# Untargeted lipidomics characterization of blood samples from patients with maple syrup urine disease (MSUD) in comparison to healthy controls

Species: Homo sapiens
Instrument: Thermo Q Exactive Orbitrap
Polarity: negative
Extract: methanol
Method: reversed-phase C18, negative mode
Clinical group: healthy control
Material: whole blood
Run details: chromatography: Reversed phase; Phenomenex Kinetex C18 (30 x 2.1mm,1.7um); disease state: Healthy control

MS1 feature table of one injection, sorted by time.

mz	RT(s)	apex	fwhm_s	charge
469.3532	121	2.1e4	6	-
394.3042	121	1.9e4	10	-
203.0554	121	1.3e4	7	-
329.2334	121	1.3e4	5	-
358.2421	121	1.8e5	3	1
858.5331	121	1.3e5	2	1
239.2013	121	1.2e5	8	1
554.3015	121	8.3e4	3	-
676.3236	121	7.7e4	3	-
1043.6112	121	6.2e4	3	-
421.2031	121	5.9e4	5	1
231.0870	121	5.6e4	28	-
608.3565	121	5.3e4	3	-
720.3572	121	4.9e4	3	-
144.5874	121	4.7e4	2	-
1133.4948	121	4.6e4	2	1
433.2356	121	4.5e4	2	-
646.3345	121	3.9e4	2	-
373.0448	121	3.8e4	3	-
158.1256	121	2.8e4	37	-
754.3088	121	2.8e4	2	-
425.3270	121	2.7e4	6	-
636.2612	121	2.6e4	2	-
744.3574	121	2.3e4	4	-
131.0335	121	2.3e4	29	-
257.1392	121	2.2e4	10	-
556.2986	121	2.2e4	2	-
214.1523	121	1.8e4	3	-
413.3058	121	1.7e4	2	-
175.0602	121	1.7e4	4	-
167.0703	121	1.5e4	25	-
315.1450	121	1.4e4	10	-
328.2364	121	1.4e4	17	-
580.3261	122	1.1e5	3	1
509.2880	122	1.1e5	2	-
451.3431	122	9.0e4	5	1
399.3265	122	6.8e4	3	-
166.0392	122	3.4e4	4	-
755.3059	122	3.2e4	2	-
369.3009	122	3.1e4	9	-
367.2314	122	3.0e4	5	-
742.3523	122	2.3e4	4	-
662.3298	122	2.0e4	6	-
467.3373	122	1.8e4	4	-
301.1293	122	1.5e4	20	-
138.0184	122	1.4e4	66	-
275.1137	122	1.3e4	7	-
189.0760	122	1.3e4	5	-
593.1214	122	1.1e4	3	-
149.0083	122	1.4e5	3	-
515.3736	122	1.2e5	3	1
509.3846	122	1.1e5	8	1
1019.6105	122	9.9e4	3	1
425.2578	122	6.4e4	3	-
469.2838	122	3.9e4	2	-
151.0389	122	2.7e4	124	-
161.0808	122	1.4e4	12	-
417.3010	123	1.7e5	4	1
435.2515	123	1.0e5	5	1
582.2811	123	7.0e4	4	1
405.3009	123	5.9e4	8	1
313.2385	123	5.9e4	6	-
995.6107	123	3.8e4	4	1
810.5281	123	2.0e4	6	-
485.3850	123	8.5e4	5	1
558.2813	123	7.8e4	2	-
339.2901	123	4.9e4	8	-
299.2016	123	4.4e4	6	-
277.1659	123	3.5e4	3	-
413.3272	123	3.2e4	4	-
411.3115	123	2.2e4	7	-
311.2592	123	2.0e4	20	-
566.3465	124	1.6e5	3	1
441.2789	124	9.8e4	3	-
521.3840	124	1.7e4	8	-
384.2577	125	9.5e4	3	1
305.2483	125	8.9e4	5	1
383.2204	125	2.9e4	3	-
431.3017	125	2.0e4	10	-
219.0503	125	1.3e4	8	-
205.1590	126	2.3e5	4	1
309.2047	126	2.0e5	3	-
1049.6786	126	1.6e5	2	-
722.5346	126	1.3e5	2	1
453.3589	126	9.0e4	6	1
1093.6127	126	7.0e4	4	1
351.2210	126	5.6e4	3	-
398.3273	126	5.3e4	3	-
414.3591	126	4.8e4	3	-
669.2960	126	4.0e4	3	-
475.3426	126	3.3e4	4	-
455.3745	126	3.2e4	3	-
479.3376	126	3.1e4	6	-
440.3459	126	2.8e4	7	-
255.2468	126	2.4e4	4	-
355.2854	126	1.3e4	4	-
489.3583	126	2.0e5	8	1
359.2204	126	2.0e5	2	1
213.4994	126	6.7e4	3	-
461.3275	126	6.5e4	4	-
345.2044	126	3.3e4	2	-
607.5136	126	2.8e4	2	-
255.2189	126	2.4e4	42	-
892.3863	126	1.8e4	2	-
225.1491	126	1.7e4	21	-
419.2290	126	1.7e4	2	-
215.1283	126	1.6e4	41	-
329.1606	126	1.4e4	8	-
431.3164	127	2.3e5	4	1
511.3999	127	1.8e5	5	1
457.3645	127	4.0e4	3	-
293.2123	127	3.0e4	5	-
321.2103	127	1.1e5	3	-
530.3250	127	6.6e4	3	-
159.9777	127	1.5e4	27	-
443.3012	128	7.2e4	11	-
564.3681	128	5.5e4	3	-
590.3472	128	3.9e4	3	-
568.9807	128	2.5e4	2	-
477.3583	128	1.9e4	6	-
772.5497	128	1.4e5	3	-
353.2155	128	1.1e5	3	-
395.2467	128	4.8e4	3	-
273.0979	128	4.5e4	17	-
431.2263	128	3.8e4	4	-
201.1125	128	3.5e4	20	-
497.3855	128	3.5e4	2	-
553.4103	128	2.8e4	14	-
171.0652	128	2.6e4	24	-
390.2943	128	2.3e4	17	-
189.0759	128	2.1e4	5	-
162.0477	128	1.4e4	27	-
191.9828	128	1.3e4	8	-
556.3265	128	2.1e5	3	-
138.5873	128	1.5e5	3	-
584.3556	128	1.5e5	3	1
652.3238	128	1.4e5	3	1
265.2171	128	1.4e5	3	-
1099.6931	128	1.1e5	2	-
1131.6793	128	1.0e5	3	1
203.0916	128	7.5e4	10	-
730.3073	128	7.0e4	3	-
731.3066	128	6.9e4	3	1
201.0760	128	6.8e4	9	-
820.5170	128	6.6e4	3	-
145.0493	128	6.0e4	9	-
495.2723	128	5.7e4	3	-
185.0810	128	5.6e4	36	-
592.3008	128	5.4e4	3	-
834.5315	128	5.2e4	4	-
469.3901	128	4.4e4	4	-
638.3276	128	4.2e4	3	-
435.2523	128	3.6e4	6	-
271.1186	128	3.3e4	3	-
381.2469	128	3.3e4	8	-
212.9786	128	3.2e4	52	-
187.0603	128	3.0e4	7	-
147.0286	128	2.8e4	15	-
551.0320	128	2.7e4	7	-
806.5010	128	2.6e4	2	-
414.2944	128	2.5e4	10	-
481.3526	128	2.0e4	2	-
285.1343	128	2.0e4	8	-
289.1293	128	2.0e4	9	-
247.0821	128	1.8e4	7	-
245.1390	128	1.8e4	12	-
136.0753	128	1.5e4	10	-
979.6960	129	2.1e5	3	1
530.3014	129	1.9e5	3	1
424.3434	129	1.3e5	4	-
696.3588	129	9.9e4	4	1
557.3203	129	9.6e4	3	-
440.3738	129	8.6e4	2	-
409.2354	129	8.2e4	6	-
1109.4951	129	8.1e4	3	1
622.3357	129	7.1e4	5	-
629.3638	129	6.3e4	2	-
612.2597	129	6.3e4	3	-
491.2395	129	4.0e4	5	-
553.9885	129	3.8e4	3	-
718.3521	129	3.7e4	4	-
161.0807	129	3.2e4	6	-
235.9786	129	2.9e4	104	-
315.1815	129	2.5e4	17	-
301.1293	129	2.4e4	8	-
227.0144	129	2.2e4	28	-
217.0711	129	2.2e4	11	-
311.1590	129	2.0e4	4	-
211.0970	129	1.9e4	20	-
127.0386	129	1.9e4	19	-
301.1657	130	4.7e4	4	-
607.4580	130	3.4e4	5	-
267.1713	130	3.1e4	6	-
416.3101	130	2.0e4	23	-
151.0863	130	1.7e4	13	-
271.1914	130	1.6e4	8	-
211.1698	130	1.4e4	4	-
141.0179	130	1.3e4	37	-
947.6101	131	2.1e5	4	1
419.3165	131	1.6e5	7	1
460.2835	131	1.1e5	3	-
213.0762	131	2.8e4	8	-
441.3584	131	2.7e4	8	-
383.3167	131	2.7e4	4	-
131.0699	131	2.5e4	31	-
241.1441	131	2.4e4	15	-
172.1049	131	2.1e4	31	-
444.3051	131	1.9e4	11	-
285.2072	131	1.6e4	8	-
261.0977	131	1.6e4	9	-
275.1137	131	1.6e4	8	-
283.1545	131	1.5e4	6	-
216.1236	131	1.2e4	8	-
583.5125	131	1.4e5	3	-
973.6258	131	1.2e5	3	-
489.2774	131	1.1e5	3	-
276.9184	131	1.0e5	3	-
534.2820	131	8.0e4	5	-
325.2746	131	5.3e4	6	-
227.0920	131	3.4e4	15	-
482.2546	131	3.4e4	21	2
264.1604	131	2.5e4	8	-
455.3740	131	2.4e4	3	-
212.1286	131	2.4e4	17	-
270.2518	131	2.2e4	8	-
331.2644	131	2.0e4	23	-
221.1210	131	2.0e4	22	-
232.9749	131	1.9e4	6	-
463.3431	132	2.1e5	18	1
439.3426	132	1.7e5	5	1
393.3011	132	1.7e5	3	-
342.2470	132	1.3e5	2	-
582.3419	132	1.2e5	3	1
999.6427	132	8.2e4	4	1
610.3722	132	4.4e4	3	-
520.3863	132	3.2e4	4	-
559.3988	132	3.1e4	4	-
330.2911	132	2.8e4	10	-
367.2852	132	2.6e4	8	-
243.0870	132	2.3e4	5	-
217.0389	132	2.1e4	49	-
376.2966	132	2.0e4	8	-
146.0234	132	1.9e4	10	-
303.1447	132	1.7e4	7	-
425.3269	132	1.5e4	5	-
598.3725	133	1.7e5	4	1
157.1222	133	1.5e5	5	-
183.0653	133	2.6e4	28	-
307.2641	134	6.0e4	4	-
613.3957	134	5.6e4	6	1
560.2971	134	1.0e5	3	-
437.2673	134	9.8e4	3	1
750.4375	134	4.1e4	2	-
600.4109	134	1.8e4	3	-
389.2699	134	1.2e4	2	-
464.3139	135	7.6e4	2	-
650.3666	135	5.3e4	4	1
329.2488	135	2.8e4	9	-
497.3843	135	2.8e4	5	-
239.0954	135	2.6e4	10	-
142.9235	135	1.9e4	11	-
466.3297	135	1.5e5	2	-
496.3043	135	1.1e5	3	1
395.3166	135	5.2e4	7	-
386.2730	135	4.7e4	3	-
524.3354	135	2.5e4	2	-
238.9124	135	1.9e4	5	-
283.0282	135	1.8e4	2	-
633.5285	136	1.4e5	2	1
371.2202	136	7.8e4	2	-
170.3142	136	5.6e4	2	-
784.5866	136	4.1e4	2	-
185.1108	136	2.0e4	20	-
187.0089	136	1.7e4	6	-
474.2217	136	1.5e4	5	-
421.3322	136	2.1e5	8	1
513.4154	136	1.5e5	4	-
511.4000	136	1.1e5	4	-
629.4550	136	1.1e5	2	-
403.1577	136	8.0e4	2	-
494.3246	136	7.7e4	4	-
259.2424	136	7.1e4	2	-
325.1657	136	6.0e4	6	-
388.2101	136	3.8e4	2	-
479.3733	136	3.7e4	8	-
153.1021	136	1.7e4	5	-
129.0543	137	1.6e5	10	-
391.3159	137	4.4e4	9	-
351.2029	137	4.4e4	16	-
169.0860	137	3.6e4	59	-
418.3258	137	3.1e4	64	-
194.9050	137	3.1e4	8	-
155.0701	137	2.6e4	31	-
1229.3312	137	2.5e4	6	-
387.2756	137	2.4e4	7	-
160.9726	137	2.0e4	11	-
894.4032	137	2.1e5	3	1
207.5547	137	2.1e5	3	-
489.2772	137	1.9e5	3	-
421.2449	137	1.5e5	4	1
459.3474	137	1.3e5	5	1
341.3061	137	1.0e5	3	-
306.2004	137	9.5e4	11	-
375.2210	137	8.7e4	3	-
493.3519	137	8.3e4	4	-
459.3149	137	7.3e4	3	-
146.9646	137	7.1e4	8	-
1121.6439	137	6.3e4	5	-
456.1939	137	6.2e4	3	-
467.3140	137	6.1e4	5	-
225.0247	137	5.6e4	5	-
305.0234	137	5.5e4	8	-
651.3394	137	5.3e4	6	-
602.4268	137	4.6e4	5	-
627.4092	137	4.3e4	5	-
449.3265	137	4.2e4	4	-
136.8902	137	4.0e4	6	-
266.1514	137	3.8e4	5	-
144.0442	137	3.8e4	4	-
243.1595	137	3.6e4	6	-
195.1383	137	2.7e4	8	-
138.0182	137	2.7e4	9	-
129.0907	137	2.6e4	134	-
149.0595	137	2.3e4	32	-
365.2184	139	2.4e5	17	-
504.3096	139	2.1e5	3	1
443.2388	139	1.6e5	4	-
157.1222	139	1.5e5	11	-
564.3669	139	1.4e5	3	-
471.3479	139	1.2e5	6	1
565.4469	139	1.0e5	12	-
224.0272	139	8.7e4	3	-
325.2379	139	7.8e4	4	-
364.2100	139	6.8e4	3	-
518.2862	139	6.0e4	3	-
145.0857	139	3.6e4	69	-
218.0058	139	3.4e4	44	-
221.0812	139	3.1e4	13	-
447.0645	139	2.9e4	7	-
449.2945	139	2.8e4	7	-
197.1175	139	2.7e4	28	-
241.1440	139	2.7e4	7	-
187.1330	139	2.5e4	26	-
611.4880	139	2.5e4	11	-
236.9919	139	2.4e4	82	-
144.0653	139	2.4e4	8	-
143.0336	139	2.3e4	31	-
127.0385	139	1.9e4	6	-
203.0289	139	1.6e4	10	-
493.3897	139	2.3e5	14	1
466.2938	139	2.0e5	4	-
332.1736	139	1.8e5	6	-
592.4660	139	1.7e5	14	-
665.3550	139	1.4e5	6	1
471.3322	139	8.6e4	7	1
589.4472	139	8.2e4	18	1
134.8933	139	7.3e4	10	-
543.2969	139	6.3e4	2	-
561.4146	139	4.0e4	6	-
191.1068	139	2.8e4	21	-
367.2146	139	2.6e4	10	-
594.3772	140	8.1e4	5	-
563.4318	140	7.7e4	7	1
219.1749	140	4.6e4	5	-
469.0286	140	4.3e4	16	-
615.1705	140	3.3e4	3	-
313.2388	140	2.0e4	3	-
185.1108	140	1.9e4	4	-
470.2609	140	1.9e4	4	-
900.5235	140	1.4e4	3	-
473.3481	141	2.4e5	3	1
464.3164	141	1.6e5	3	-
411.2518	141	6.1e4	3	-
802.5966	141	4.8e4	2	-
543.4060	141	3.6e4	8	-
641.4262	141	2.8e4	8	-
172.1413	141	1.5e4	6	-
708.4453	142	8.3e4	4	1
285.2709	142	3.5e4	30	-
239.0960	142	3.0e4	5	-
482.2545	142	2.2e4	4	-
492.3091	142	2.1e4	3	-
810.5291	142	2.0e4	3	-
366.2208	142	4.4e4	18	-
547.4375	142	3.3e4	12	-
391.3059	142	3.1e4	4	-
273.0976	142	2.9e4	4	-
225.1127	142	1.9e4	3	-
277.1841	142	1.7e4	3	-
343.9950	142	1.5e4	3	-
554.3825	143	5.6e4	3	-
413.2908	144	2.2e5	4	1
129.0542	144	1.3e5	8	-
485.3480	144	1.3e5	5	-
435.3479	144	1.3e5	9	-
584.3575	144	9.3e4	4	-
739.5007	144	8.5e4	5	-
381.3372	144	4.8e4	4	-
309.2797	144	4.6e4	3	-
545.4206	144	2.1e5	3	1
